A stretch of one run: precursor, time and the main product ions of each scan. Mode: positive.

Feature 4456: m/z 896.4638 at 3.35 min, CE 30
strong (>30%): 184.0730
medium (5-30%): 185.0768 225.1122 713.4406
weak (<5%): 184.0525 837.4398

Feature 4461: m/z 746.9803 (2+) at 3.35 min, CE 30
strong (>30%): 184.0733 746.9838
medium (5-30%): 184.1692 185.0765 202.1076 216.1232 596.3818
weak (<5%): 177.3939 260.6106 539.3673 563.3637

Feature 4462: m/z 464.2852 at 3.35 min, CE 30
strong (>30%): 88.1119 99.0434 181.9174 184.0749 194.9664 460.3099

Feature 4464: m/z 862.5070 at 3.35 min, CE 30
strong (>30%): 184.0731

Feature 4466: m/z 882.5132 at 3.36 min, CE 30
strong (>30%): 184.0730
medium (5-30%): 102.0909
weak (<5%): 125.0003 184.0519 184.1695 202.1077 699.4506

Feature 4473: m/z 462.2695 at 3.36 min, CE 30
strong (>30%): 88.1117 97.0644 99.0437 129.0376 142.0709 157.0855 203.0858 273.0832 457.4787 458.8278

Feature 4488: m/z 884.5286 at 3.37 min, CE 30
strong (>30%): 184.0731
weak (<5%): 884.5386

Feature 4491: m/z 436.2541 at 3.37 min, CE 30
strong (>30%): 54.0608 89.0603 95.0853 97.0645 268.7275

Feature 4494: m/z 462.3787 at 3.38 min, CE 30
strong (>30%): 88.1120 102.1278 113.0592 223.0619 407.7530

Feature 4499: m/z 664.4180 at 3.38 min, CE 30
strong (>30%): 184.0731
medium (5-30%): 664.4263
weak (<5%): 86.0962

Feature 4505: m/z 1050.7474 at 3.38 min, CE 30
strong (>30%): 122.0091 184.0732 598.7140 700.6295 854.5423

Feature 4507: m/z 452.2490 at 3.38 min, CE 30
strong (>30%): 89.0596 91.9636 95.0851 97.0648 133.0859 239.1486

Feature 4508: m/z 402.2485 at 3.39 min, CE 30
strong (>30%): 88.1118 184.0723 283.2637
medium (5-30%): 353.2090

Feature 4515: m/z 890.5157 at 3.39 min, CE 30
strong (>30%): 184.0731
weak (<5%): 185.0763

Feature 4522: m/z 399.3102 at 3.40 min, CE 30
strong (>30%): 63.9169 64.0071 88.1119 95.0856 97.1008 117.0541 135.1178 143.8372 184.0741 265.2544 266.2563 340.2924 378.4169

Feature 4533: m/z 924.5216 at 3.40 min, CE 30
strong (>30%): 184.0731

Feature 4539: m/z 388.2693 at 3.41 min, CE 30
strong (>30%): 88.1120
medium (5-30%): 58.3219 63.3196 138.6063 361.6691

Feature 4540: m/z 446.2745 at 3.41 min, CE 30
strong (>30%): 88.1119 102.1275 184.0740 209.8443

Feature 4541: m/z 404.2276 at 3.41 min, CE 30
strong (>30%): 88.1115 123.0813 205.9338 230.8409

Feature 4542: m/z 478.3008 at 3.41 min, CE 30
strong (>30%): 83.3510 99.0434 154.6616 163.4829 200.9703 207.5458 223.8276

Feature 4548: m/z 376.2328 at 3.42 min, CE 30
strong (>30%): 59.0601 74.0962 97.0645 99.0441 101.0593 115.0744 120.0574 157.0861 169.0508 184.0731 238.2546

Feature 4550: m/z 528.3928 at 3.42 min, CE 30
strong (>30%): 104.1067 184.0731
medium (5-30%): 511.3902
weak (<5%): 86.0965 88.1119 528.3929

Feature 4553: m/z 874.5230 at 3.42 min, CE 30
strong (>30%): 184.0732

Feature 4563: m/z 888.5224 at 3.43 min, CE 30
strong (>30%): 184.0731
weak (<5%): 185.0768 888.5339

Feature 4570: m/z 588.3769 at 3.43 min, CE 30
strong (>30%): 68.8314 101.4606 102.0913 110.7935 123.1167 128.3088 202.1106 206.4487

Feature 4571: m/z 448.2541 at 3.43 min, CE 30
strong (>30%): 88.1120 95.0852 184.0751 265.9982
medium (5-30%): 102.9089

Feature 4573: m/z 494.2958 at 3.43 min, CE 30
strong (>30%): 58.0650 97.0647 123.0802 123.1173 339.2892

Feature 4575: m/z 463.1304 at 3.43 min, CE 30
strong (>30%): 59.0604 62.0823 86.8958 123.0798 144.1017 199.2550 223.0645 457.7444

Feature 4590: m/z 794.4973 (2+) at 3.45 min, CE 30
strong (>30%): 184.0732 796.9885 797.4906
medium (5-30%): 184.1703 185.0769 202.1074 216.1233 285.1812 298.2017 385.2690 589.3788 629.3260 689.9315 690.4323 796.4822 797.9999 1126.6315 1295.7710 1409.8051 1410.7998
weak (<5%): 166.1592 232.2284 356.7017 360.1631 646.3885 646.8964 711.4079 1012.5965

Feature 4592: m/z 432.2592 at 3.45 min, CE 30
strong (>30%): 88.1122 119.0854
medium (5-30%): 55.5434 74.0962 184.6743 185.5836 194.2648

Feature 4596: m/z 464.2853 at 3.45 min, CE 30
strong (>30%): 50.9374 74.0961 88.1118 102.1277 111.0415 111.0810

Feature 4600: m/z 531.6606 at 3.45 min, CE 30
strong (>30%): 119.0852
medium (5-30%): 120.0888 133.0645

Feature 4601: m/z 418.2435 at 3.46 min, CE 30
strong (>30%): 81.0697 88.1116 109.1005 138.9835 184.0730 243.7967 248.2448 266.2549 298.2819 339.2891 340.2912

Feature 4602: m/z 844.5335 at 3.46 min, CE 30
strong (>30%): 184.0731
weak (<5%): 185.0770

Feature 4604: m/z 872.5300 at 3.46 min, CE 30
strong (>30%): 184.0732
medium (5-30%): 872.5270
weak (<5%): 185.0772

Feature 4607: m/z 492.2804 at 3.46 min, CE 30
strong (>30%): 139.0759 139.0900 233.9223 328.9830 363.1722 419.2286

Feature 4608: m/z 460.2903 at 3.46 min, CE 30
strong (>30%): 83.9675 87.9503 88.1118 97.0645 102.1281 119.0856 135.0808 450.4584

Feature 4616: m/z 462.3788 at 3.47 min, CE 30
strong (>30%): 72.0884 88.1122 97.0646 99.0437 102.1275 113.9768 144.1021 239.8207 330.7626 339.2865

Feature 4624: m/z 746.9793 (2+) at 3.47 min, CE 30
strong (>30%): 184.0732 746.9819
medium (5-30%): 166.1591 184.1700 185.0774 202.1080 216.1225 555.3519 596.8871 639.9181 696.9359 697.4347 1195.7577 1309.7958
weak (<5%): 177.1128 184.0524 190.6026 285.1818 347.7340 385.2706 448.2902 498.3363 539.3719 1026.6143

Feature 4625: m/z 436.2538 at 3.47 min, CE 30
strong (>30%): 54.3512 77.7378 99.0434 163.9042 299.5891

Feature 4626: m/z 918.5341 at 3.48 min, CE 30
strong (>30%): 184.0730

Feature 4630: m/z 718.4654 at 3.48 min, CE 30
strong (>30%): 184.0732
medium (5-30%): 185.0770
weak (<5%): 718.4620

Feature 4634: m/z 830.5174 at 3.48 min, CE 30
strong (>30%): 184.0731
weak (<5%): 185.0767 830.5170

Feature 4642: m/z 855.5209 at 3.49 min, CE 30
strong (>30%): 184.0731
weak (<5%): 185.0765

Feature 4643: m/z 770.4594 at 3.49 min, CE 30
strong (>30%): 184.0731
medium (5-30%): 587.3757 770.4593
weak (<5%): 86.0969

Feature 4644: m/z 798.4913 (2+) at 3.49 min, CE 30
strong (>30%): 184.0730
medium (5-30%): 184.0523 202.1070 216.1230 798.4926
weak (<5%): 184.1696 185.0767

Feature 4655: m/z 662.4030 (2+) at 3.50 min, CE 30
strong (>30%): 184.0732
medium (5-30%): 216.1226 662.4042
weak (<5%): 555.3465 1026.6068

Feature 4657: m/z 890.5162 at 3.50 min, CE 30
strong (>30%): 184.0732

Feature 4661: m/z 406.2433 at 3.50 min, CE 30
strong (>30%): 61.0237 88.1119 184.0736 357.8964

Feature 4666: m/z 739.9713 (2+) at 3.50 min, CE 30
strong (>30%): 184.0732 739.9703
medium (5-30%): 184.1698 202.1067 246.1330 284.1859 285.1822 328.2154 375.7688 376.2672 385.2667 476.3167 485.2855 529.3148 567.8600 589.3752 617.9060 618.4154 689.9207 868.5598 1152.7500
weak (<5%): 166.1594 334.7281 447.7905 517.3514 517.8675 681.3762 696.0051

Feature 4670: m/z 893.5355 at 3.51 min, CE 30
strong (>30%): 184.0731
medium (5-30%): 185.0766

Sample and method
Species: Caenorhabditis elegans
Acquired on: Thermo Orbitrap ID-X Tribrid
Study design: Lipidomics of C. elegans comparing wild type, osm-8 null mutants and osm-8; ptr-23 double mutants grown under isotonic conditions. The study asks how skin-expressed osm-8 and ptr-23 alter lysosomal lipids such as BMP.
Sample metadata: medium: NGM plates with OP50, 51 mM NaCl; material: whole worms (day 1 adults); genotype: osm-8(dr170) ptr-23(dr180) double mutant; method: positive mode lipidomics, C18; time: day 1 adult
Data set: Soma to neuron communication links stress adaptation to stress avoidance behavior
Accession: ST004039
